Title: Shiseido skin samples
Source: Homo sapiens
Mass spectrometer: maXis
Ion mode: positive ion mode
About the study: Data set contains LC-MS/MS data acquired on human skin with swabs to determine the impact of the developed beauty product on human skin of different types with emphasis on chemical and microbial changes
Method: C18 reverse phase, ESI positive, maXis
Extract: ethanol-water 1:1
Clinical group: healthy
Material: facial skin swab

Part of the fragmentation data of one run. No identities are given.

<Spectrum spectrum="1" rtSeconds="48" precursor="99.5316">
<x>80.989 82.964 88.023 97.008</x>
<height>0.328 0.259 1.000 0.334</height>
</Spectrum>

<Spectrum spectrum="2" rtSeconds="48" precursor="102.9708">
<x>79.020 84.961 88.023 88.102 97.033 100.019 102.970</x>
<height>0.143 1.000 0.139 0.044 0.220 0.045 0.176</height>
</Spectrum>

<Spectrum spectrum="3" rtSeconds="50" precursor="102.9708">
<x>79.018 84.960 90.473 99.532 100.530 102.969</x>
<height>0.321 1.000 0.090 0.229 0.217 0.163</height>
</Spectrum>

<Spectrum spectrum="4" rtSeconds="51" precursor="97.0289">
<x>78.997 88.994</x>
<height>1.000 0.881</height>
</Spectrum>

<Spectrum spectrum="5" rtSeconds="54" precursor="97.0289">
<x>97.007 97.062 97.136</x>
<height>1.000 0.215 0.039</height>
</Spectrum>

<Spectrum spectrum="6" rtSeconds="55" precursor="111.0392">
<x>79.019 88.028 96.012 97.026</x>
<height>1.000 0.468 0.763 0.533</height>
</Spectrum>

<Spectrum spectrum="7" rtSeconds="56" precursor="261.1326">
<x>188.881 194.775 206.895 225.065 226.919 227.039 232.957 239.152 243.025 248.974 251.914 261.130</x>
<height>0.057 0.014 0.100 0.059 0.048 0.097 0.063 0.024 0.052 0.114 0.061 1.000</height>
</Spectrum>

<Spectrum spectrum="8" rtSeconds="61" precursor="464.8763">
<x>296.846 305.839 314.851 342.302 350.876 351.880 368.892 374.820 386.895 388.202 392.834 396.350 410.842 411.834 412.836 428.860 446.860 464.872</x>
<height>0.384 0.309 0.691 0.199 0.508 0.191 0.201 0.430 0.321 0.197 0.416 0.243 0.277 0.193 0.231 0.329 0.608 1.000</height>
</Spectrum>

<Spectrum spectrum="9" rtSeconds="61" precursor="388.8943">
<x>280.930 315.855 316.847 331.388 336.889 339.886 350.877 351.371 352.869 354.881 358.869 360.865 368.891 369.897 370.879 371.887 373.857 388.894</x>
<height>0.194 0.203 0.175 0.199 0.258 0.191 0.210 0.196 0.245 0.282 0.181 0.240 0.178 0.236 0.282 0.197 0.173 1.000</height>
</Spectrum>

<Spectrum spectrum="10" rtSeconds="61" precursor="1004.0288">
<x>617.742 756.375 789.964 790.007 914.551 942.922 943.903 944.003 944.186 944.877 944.990 946.554 947.052 953.624</x>
<height>0.075 0.274 0.061 0.068 0.133 0.102 0.116 1.000 0.091 0.095 0.128 0.035 0.061 0.045</height>
</Spectrum>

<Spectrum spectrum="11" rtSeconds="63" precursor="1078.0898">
<x>157.051 157.085 157.117 157.139 158.084 381.928 416.824 644.778 670.698 894.920 909.292 922.000 928.599 943.991</x>
<height>0.134 1.000 0.093 0.087 0.109 0.101 0.087 0.084 0.083 0.081 0.062 0.053 0.056 0.057</height>
</Spectrum>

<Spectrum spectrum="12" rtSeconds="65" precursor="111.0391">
<x>88.025 92.988 99.013 100.035</x>
<height>1.000 0.950 0.479 0.851</height>
</Spectrum>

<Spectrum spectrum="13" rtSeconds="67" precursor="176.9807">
<x>106.994 113.963 119.153 138.961 139.940 142.986 145.039 157.978 158.003 158.969 159.122 159.970 162.011 174.995 176.980</x>
<height>0.362 0.192 0.073 0.192 0.292 0.164 0.036 0.217 0.170 0.146 0.138 0.512 0.049 0.136 1.000</height>
</Spectrum>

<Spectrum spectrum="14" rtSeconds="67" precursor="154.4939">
<x>133.975 134.129 134.943 135.944 142.988 151.032</x>
<height>1.000 0.534 0.942 0.584 0.759 0.909</height>
</Spectrum>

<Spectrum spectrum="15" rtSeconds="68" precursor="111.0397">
<x>74.933 81.015 88.024 97.027 99.012</x>
<height>0.287 0.389 0.617 1.000 0.290</height>
</Spectrum>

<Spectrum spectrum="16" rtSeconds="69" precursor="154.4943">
<x>104.033 133.977 134.089 136.951 146.132</x>
<height>0.256 1.000 0.205 0.264 0.051</height>
</Spectrum>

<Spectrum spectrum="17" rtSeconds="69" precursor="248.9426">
<x>154.956 167.000 185.906 194.910 195.913 203.900 204.933 214.822 214.915 214.958 221.926 222.948 228.913 230.923 232.928 240.936 247.180 248.940</x>
<height>0.481 0.428 0.814 1.000 0.486 0.524 0.533 0.129 0.786 0.390 0.352 0.395 0.310 0.371 0.352 0.628 0.462 0.314</height>
</Spectrum>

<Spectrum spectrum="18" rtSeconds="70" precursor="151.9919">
<x>86.962 97.021 98.988 106.990 118.964 125.002 132.028 133.978 134.037 145.019</x>
<height>0.164 0.175 0.133 0.254 0.153 1.000 0.260 0.199 0.225 0.182</height>
</Spectrum>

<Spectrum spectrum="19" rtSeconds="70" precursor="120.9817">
<x>84.960 88.021 102.970 120.980</x>
<height>1.000 0.035 0.752 0.392</height>
</Spectrum>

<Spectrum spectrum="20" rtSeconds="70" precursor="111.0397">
<x>79.016 88.023 88.070 91.024 99.012 100.031</x>
<height>0.471 1.000 0.145 0.311 0.382 0.277</height>
</Spectrum>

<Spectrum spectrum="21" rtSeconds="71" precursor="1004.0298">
<x>157.089 395.895 507.909 624.222 645.751 677.972 715.948 860.594 907.712 922.033 923.020 943.996 944.183 944.995 945.083 945.987 982.645</x>
<height>0.081 0.057 0.038 0.080 0.035 0.077 0.081 0.031 0.037 0.034 0.049 1.000 0.037 0.147 0.040 0.033 0.041</height>
</Spectrum>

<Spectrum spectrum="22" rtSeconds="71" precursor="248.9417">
<x>175.936 194.908 203.916 206.982 211.929 212.924 212.960 213.073 213.913 213.959 214.914 221.925 222.942 229.999 231.928 239.936 239.984 248.938</x>
<height>0.375 1.000 0.643 0.322 0.346 0.360 0.332 0.254 0.276 0.445 0.290 0.353 0.488 0.336 0.516 0.643 0.251 0.717</height>
</Spectrum>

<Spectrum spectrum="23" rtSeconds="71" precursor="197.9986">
<x>84.961 157.978 163.148 170.959 174.984 176.896 178.981 179.989 180.954 181.984 183.100 189.068 198.002</x>
<height>0.427 1.000 0.769 0.608 0.566 0.727 0.552 0.581 0.531 0.392 0.482 0.734 0.119</height>
</Spectrum>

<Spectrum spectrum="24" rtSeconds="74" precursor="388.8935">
<x>256.902 266.859 299.903 312.188 313.841 316.849 329.921 332.360 332.859 335.870 350.864 352.872 365.917 368.879 369.884 370.879 372.903 388.891</x>
<height>0.149 0.137 0.119 0.127 0.163 0.126 0.173 0.136 0.177 0.176 0.170 0.341 0.133 0.432 0.162 0.408 0.169 1.000</height>
</Spectrum>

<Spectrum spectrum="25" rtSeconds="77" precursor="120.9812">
<x>84.960 102.970 120.980</x>
<height>1.000 0.394 0.377</height>
</Spectrum>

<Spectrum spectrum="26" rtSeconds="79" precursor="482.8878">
<x>314.860 348.856 374.815 375.780 377.855 378.855 392.829 415.844 428.851 430.841 434.322 446.828 446.871 447.869 463.845 464.862 465.871 482.882</x>
<height>0.852 0.356 0.490 0.359 0.454 0.387 0.377 0.423 1.000 0.352 0.394 0.391 0.944 0.591 0.546 0.828 0.380 0.645</height>
</Spectrum>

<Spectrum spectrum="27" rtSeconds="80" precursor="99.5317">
<x>79.021 80.019 87.006 88.023 89.021 92.960 97.030</x>
<height>0.340 0.054 0.257 0.907 0.243 0.062 1.000</height>
</Spectrum>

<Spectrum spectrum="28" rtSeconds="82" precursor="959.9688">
<x>291.166 319.760 382.883 745.929 796.120 837.597 866.676 875.167 940.955 946.617 957.997 959.969</x>
<height>0.010 0.016 0.010 0.016 0.041 0.039 0.051 0.036 0.027 0.026 0.074 1.000</height>
</Spectrum>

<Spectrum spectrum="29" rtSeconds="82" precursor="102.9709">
<x>79.021 81.015 84.959 88.021 88.033 97.028 102.970</x>
<height>0.220 0.192 1.000 0.349 0.234 0.347 0.416</height>
</Spectrum>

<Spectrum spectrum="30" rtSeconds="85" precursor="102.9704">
<x>79.015 84.959 97.031 98.027 102.970</x>
<height>0.247 1.000 0.150 0.211 0.475</height>
</Spectrum>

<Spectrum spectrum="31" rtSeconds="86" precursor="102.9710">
<x>83.039 84.960 88.023 97.032 102.971</x>
<height>0.127 1.000 0.154 0.176 0.274</height>
</Spectrum>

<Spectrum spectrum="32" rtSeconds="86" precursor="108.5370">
<x>87.007 88.027 88.769 91.266 95.014 98.513 99.529</x>
<height>0.224 0.262 0.094 0.056 0.170 1.000 0.285</height>
</Spectrum>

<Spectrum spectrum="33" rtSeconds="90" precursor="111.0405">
<x>77.997 88.022 88.954 91.027 92.066 100.032</x>
<height>0.630 1.000 0.457 0.723 0.299 0.511</height>
</Spectrum>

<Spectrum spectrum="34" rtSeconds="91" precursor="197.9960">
<x>89.058 152.947 158.969 161.956 163.944 164.961 174.985 176.982 180.949 191.866 193.951 194.226 194.993</x>
<height>0.305 0.059 0.344 0.318 0.239 0.456 1.000 0.394 0.174 0.046 0.174 0.144 0.272</height>
</Spectrum>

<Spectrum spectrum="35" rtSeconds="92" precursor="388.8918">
<x>238.867 283.851 294.190 298.867 308.915 314.846 316.848 332.855 334.855 336.879 352.874 354.883 354.920 367.860 368.880 370.878 376.188 388.889</x>
<height>0.463 0.261 0.268 0.281 0.246 0.480 0.305 0.239 0.317 0.300 0.322 0.320 0.290 0.241 0.400 0.327 0.246 1.000</height>
</Spectrum>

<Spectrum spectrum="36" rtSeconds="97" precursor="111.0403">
<x>75.952 79.017 80.950 88.024 92.892 97.029 99.011 100.011</x>
<height>0.262 0.703 0.064 0.626 0.054 0.364 1.000 0.303</height>
</Spectrum>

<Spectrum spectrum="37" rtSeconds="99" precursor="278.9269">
<x>165.941 191.941 211.963 212.922 218.942 226.896 231.081 232.929 233.075 233.160 239.932 242.919 244.928 247.924 259.965 260.909 277.102 278.924</x>
<height>0.261 0.286 0.313 0.399 0.523 0.278 0.248 0.313 0.237 0.259 0.307 0.288 0.294 0.243 0.245 0.232 1.000 0.439</height>
</Spectrum>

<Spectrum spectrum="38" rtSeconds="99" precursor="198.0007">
<x>84.958 97.130 138.964 156.975 158.977 160.914 167.142 174.980 175.980 176.978 177.978 179.985 181.091 192.993 198.000</x>
<height>0.165 0.045 0.249 0.199 0.222 0.247 0.229 1.000 0.190 0.199 0.197 0.279 0.252 0.242 0.167</height>
</Spectrum>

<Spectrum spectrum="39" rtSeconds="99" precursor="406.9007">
<x>205.918 224.928 294.305 300.910 325.851 329.899 334.852 350.892 359.875 364.906 368.840 368.883 369.376 370.884 376.865 377.901 388.898 389.871</x>
<height>0.520 0.324 0.504 0.352 0.348 0.392 0.612 0.424 0.388 0.336 0.356 0.364 0.432 1.000 0.336 0.404 0.564 0.388</height>
</Spectrum>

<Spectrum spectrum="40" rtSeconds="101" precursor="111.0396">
<x>74.978 79.015 87.002 88.024 91.026 97.027 100.034</x>
<height>0.379 0.356 0.325 0.698 0.290 1.000 0.322</height>
</Spectrum>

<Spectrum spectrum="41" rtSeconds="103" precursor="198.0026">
<x>95.089 139.931 151.095 160.965 166.958 174.992 179.993 180.103 181.901 183.189 188.977 194.991 198.000</x>
<height>0.113 0.024 0.115 0.173 0.224 0.104 0.091 0.208 0.150 0.062 0.117 0.208 1.000</height>
</Spectrum>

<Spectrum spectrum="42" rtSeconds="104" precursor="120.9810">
<x>84.960 85.963 102.971 120.982</x>
<height>1.000 0.052 0.398 0.290</height>
</Spectrum>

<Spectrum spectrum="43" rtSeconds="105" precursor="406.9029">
<x>187.909 196.907 205.916 232.935 239.093 241.933 242.948 243.934 258.911 297.338 297.913 341.874 342.867 370.887 377.253 388.839 388.889 389.896</x>
<height>0.273 0.271 0.299 0.459 0.296 0.324 0.279 0.279 0.299 0.327 0.287 0.335 0.366 0.375 0.276 0.315 1.000 0.276</height>
</Spectrum>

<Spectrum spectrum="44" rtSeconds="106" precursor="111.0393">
<x>74.975 87.004 88.023 96.006 97.025 99.011 100.031</x>
<height>0.277 0.564 1.000 0.207 0.387 0.373 0.184</height>
</Spectrum>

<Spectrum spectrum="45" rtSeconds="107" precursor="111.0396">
<x>79.018 90.009 91.027 96.009 99.094</x>
<height>0.423 0.463 1.000 0.326 0.110</height>
</Spectrum>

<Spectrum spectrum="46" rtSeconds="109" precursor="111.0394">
<x>79.018 87.002 88.023 88.878 91.058 92.957 92.984 96.010 97.028 99.936 100.029</x>
<height>0.440 0.219 1.000 0.060 0.159 0.099 0.252 0.589 0.367 0.099 0.460</height>
</Spectrum>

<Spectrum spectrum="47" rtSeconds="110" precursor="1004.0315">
<x>583.920 728.360 731.228 735.957 755.307 862.106 888.138 893.559 943.921 943.997 944.100 944.195 944.370 944.415 944.978 945.028 945.186 945.985</x>
<height>0.044 0.175 0.093 0.055 0.074 0.067 0.068 0.049 0.059 1.000 0.056 0.058 0.049 0.041 0.168 0.160 0.041 0.054</height>
</Spectrum>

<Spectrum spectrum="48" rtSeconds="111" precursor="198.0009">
<x>155.965 156.959 174.970 174.989 175.115 178.976 193.056 194.987 198.000</x>
<height>0.315 0.262 0.439 0.230 0.286 0.182 0.153 0.143 1.000</height>
</Spectrum>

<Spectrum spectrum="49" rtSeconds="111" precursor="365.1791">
<x>193.931 202.952 210.856 220.884 274.914 283.125 310.894 319.107 321.887 329.889 337.910 344.866 346.896 352.900 358.855 362.893 365.179</x>
<height>0.052 0.025 0.011 0.037 0.072 0.031 0.038 0.047 0.061 0.044 0.073 0.040 0.116 0.052 0.017 0.075 1.000</height>
</Spectrum>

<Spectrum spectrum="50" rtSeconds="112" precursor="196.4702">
<x>140.959 143.942 158.969 174.043 176.979 177.004 177.953 177.973 178.979 186.130 188.952 193.058 193.966</x>
<height>0.436 0.366 0.809 0.289 1.000 0.271 0.352 0.366 0.344 0.143 0.293 0.070 0.377</height>
</Spectrum>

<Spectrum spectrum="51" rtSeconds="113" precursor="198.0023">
<x>138.964 139.074 156.974 158.148 160.043 168.963 174.988 175.982 178.979 187.094 192.994 198.005</x>
<height>0.240 0.329 0.352 0.105 0.053 0.546 0.625 0.201 0.329 0.217 0.194 1.000</height>
</Spectrum>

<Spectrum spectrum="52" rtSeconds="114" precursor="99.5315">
<x>79.017 88.024 97.027</x>
<height>0.159 1.000 0.213</height>
</Spectrum>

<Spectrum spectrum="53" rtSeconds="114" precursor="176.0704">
<x>95.971 96.995 122.946 125.981 133.043 133.969 140.963 154.059 155.927 156.973 158.975 159.961 176.069</x>
<height>0.074 0.024 0.059 0.029 0.087 0.065 0.046 0.267 0.014 0.137 0.041 0.062 1.000</height>
</Spectrum>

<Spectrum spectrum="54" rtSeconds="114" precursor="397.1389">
<x>171.032 187.022 187.905 218.897 219.054 220.055 221.050 263.081 263.872 294.337 307.108 308.118 346.859 351.133 352.140 353.133 374.860 388.865</x>
<height>0.044 0.038 0.041 0.052 0.075 0.059 0.034 0.095 0.046 0.052 0.126 0.045 0.045 1.000 0.161 0.081 0.039 0.051</height>
</Spectrum>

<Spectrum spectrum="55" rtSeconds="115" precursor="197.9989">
<x>138.964 142.958 156.976 174.984 175.956 176.978 180.974 192.987 194.915 194.986 197.998</x>
<height>0.294 0.192 0.181 0.580 0.341 0.228 0.179 0.478 0.344 0.203 1.000</height>
</Spectrum>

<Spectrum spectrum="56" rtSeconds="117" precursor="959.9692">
<x>387.142 466.857 468.330 469.919 555.181 657.983 674.731 678.966 714.197 772.346 861.602 881.572 892.599 897.085 901.997 922.016 958.021 959.969</x>
<height>0.083 0.060 0.064 0.031 0.069 0.025 0.055 0.058 0.043 0.077 0.033 0.034 0.026 0.056 0.025 0.035 0.036 1.000</height>
</Spectrum>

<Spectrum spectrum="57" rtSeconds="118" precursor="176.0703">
<x>97.005 100.991 120.955 132.047 138.976 140.962 145.050 149.010 154.058 156.970 157.975 158.972 163.032 164.976 176.070</x>
<height>0.019 0.029 0.041 0.136 0.044 0.040 0.032 0.021 0.132 0.065 0.033 0.025 0.033 0.031 1.000</height>
</Spectrum>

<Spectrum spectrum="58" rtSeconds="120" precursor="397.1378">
<x>175.034 205.033 219.054 263.078 307.105 308.113 351.134 352.136 353.139</x>
<height>0.034 0.036 0.055 0.043 0.172 0.031 1.000 0.160 0.039</height>
</Spectrum>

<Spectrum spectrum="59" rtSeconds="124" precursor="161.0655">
<x>84.961 104.030 113.034 113.966 115.035 117.039 124.991 125.986 126.046 130.047 136.050 137.010 138.991 139.052 140.049 144.000 148.057 161.065</x>
<height>0.048 0.014 0.013 0.008 0.009 0.017 0.015 0.026 0.035 0.008 0.010 0.017 0.008 0.179 0.009 0.044 0.050 1.000</height>
</Spectrum>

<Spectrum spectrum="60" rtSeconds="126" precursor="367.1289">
<x>189.042 207.052 233.070 251.080 277.097 295.110 321.123 322.125 323.128 367.125</x>
<height>0.061 0.070 0.110 0.086 0.181 0.030 1.000 0.168 0.047 0.032</height>
</Spectrum>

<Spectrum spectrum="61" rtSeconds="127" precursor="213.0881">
<x>154.058 160.058 162.010 162.056 167.066 188.972 189.976 191.934 200.946 201.062 213.089</x>
<height>0.289 0.341 0.199 0.192 0.262 0.118 0.268 0.066 0.281 0.323 1.000</height>
</Spectrum>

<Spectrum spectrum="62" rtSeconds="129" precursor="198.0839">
<x>116.009 145.051 154.058 156.978 163.029 167.067 174.986 175.970 175.996 176.068 178.976 184.104 184.959 189.076 194.994 198.084</x>
<height>0.046 0.045 0.041 0.026 0.034 0.046 0.070 0.029 0.047 0.264 0.040 0.048 0.053 0.026 0.051 1.000</height>
</Spectrum>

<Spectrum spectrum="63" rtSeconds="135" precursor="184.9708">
<x>96.996 115.005 124.974 125.975 133.978 138.993 141.964 143.998 145.956 148.982 157.104 162.010 162.059 166.957 172.967 173.965 176.951 184.969</x>
<height>0.372 0.128 0.164 0.299 1.000 0.186 0.098 0.152 0.139 0.201 0.242 0.085 0.227 0.428 0.440 0.188 0.297 0.942</height>
</Spectrum>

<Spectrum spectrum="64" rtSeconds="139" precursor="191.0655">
<x>158.972 160.040 171.960 172.955 174.973 189.041 191.065</x>
<height>0.191 0.325 0.247 0.161 0.527 0.164 1.000</height>
</Spectrum>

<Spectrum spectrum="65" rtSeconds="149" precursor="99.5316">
<x>79.020 80.994 88.023 88.101 97.029</x>
<height>0.392 0.160 0.317 0.034 1.000</height>
</Spectrum>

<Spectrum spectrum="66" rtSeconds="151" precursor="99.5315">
<x>79.017 80.990 88.024 96.010 97.030</x>
<height>0.160 0.137 1.000 0.189 0.734</height>
</Spectrum>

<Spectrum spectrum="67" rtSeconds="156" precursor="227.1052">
<x>153.058 161.060 163.025 173.935 181.037 183.076 186.916 189.045 189.944 191.944 196.086 201.042 205.091 207.047 208.062 209.947 218.028 227.103</x>
<height>0.039 0.039 0.017 0.043 0.008 0.082 0.020 0.056 0.031 0.055 0.047 0.012 0.232 0.034 0.042 0.024 0.024 1.000</height>
</Spectrum>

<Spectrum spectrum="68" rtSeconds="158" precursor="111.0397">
<x>88.025 101.035 102.036 108.017</x>
<height>1.000 0.519 0.688 0.556</height>
</Spectrum>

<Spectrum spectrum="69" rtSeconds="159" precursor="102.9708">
<x>79.017 84.960 88.023 88.043 97.027 101.029 102.968</x>
<height>0.134 0.636 1.000 0.145 0.306 0.108 0.116</height>
</Spectrum>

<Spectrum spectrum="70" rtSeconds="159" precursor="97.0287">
<x>88.026</x>
<height>1.000</height>
</Spectrum>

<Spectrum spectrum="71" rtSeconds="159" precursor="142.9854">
<x>84.960 88.952 104.042 106.967 115.970 120.981 124.970 125.971 133.097 133.980 134.040 134.975 141.180</x>
<height>0.500 0.175 0.243 0.456 0.334 0.728 0.296 0.198 0.349 1.000 0.044 0.485 0.080</height>
</Spectrum>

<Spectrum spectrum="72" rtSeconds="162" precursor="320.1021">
<x>98.978 161.100 167.073 181.085 187.075 191.001 211.032 214.921 223.928 231.097 249.115 250.116 270.895 297.888 301.063 311.098 312.097 320.102</x>
<height>0.164 0.076 0.150 0.110 0.153 0.095 0.080 0.080 0.095 0.121 0.317 0.091 0.095 0.078 0.090 0.128 0.080 1.000</height>
</Spectrum>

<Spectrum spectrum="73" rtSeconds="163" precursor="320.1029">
<x>167.075 177.021 185.906 190.066 203.073 214.924 219.099 242.178 249.115 254.878 271.049 290.920 290.959 300.996 311.093 311.759 318.164 320.103</x>
<height>0.268 0.275 0.299 0.288 0.291 0.333 0.327 0.317 0.951 0.327 0.535 0.317 0.343 0.299 0.428 0.275 0.333 1.000</height>
</Spectrum>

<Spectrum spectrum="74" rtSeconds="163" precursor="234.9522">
<x>147.067 153.020 163.024 181.036 189.012 190.953 191.941 194.972 198.928 199.934 202.953 203.959 205.254 207.051 216.942 217.104 224.018 234.950</x>
<height>0.066 0.056 0.057 0.067 0.036 0.090 0.042 0.040 0.055 0.041 0.062 0.070 0.087 0.048 0.170 0.049 0.049 1.000</height>
</Spectrum>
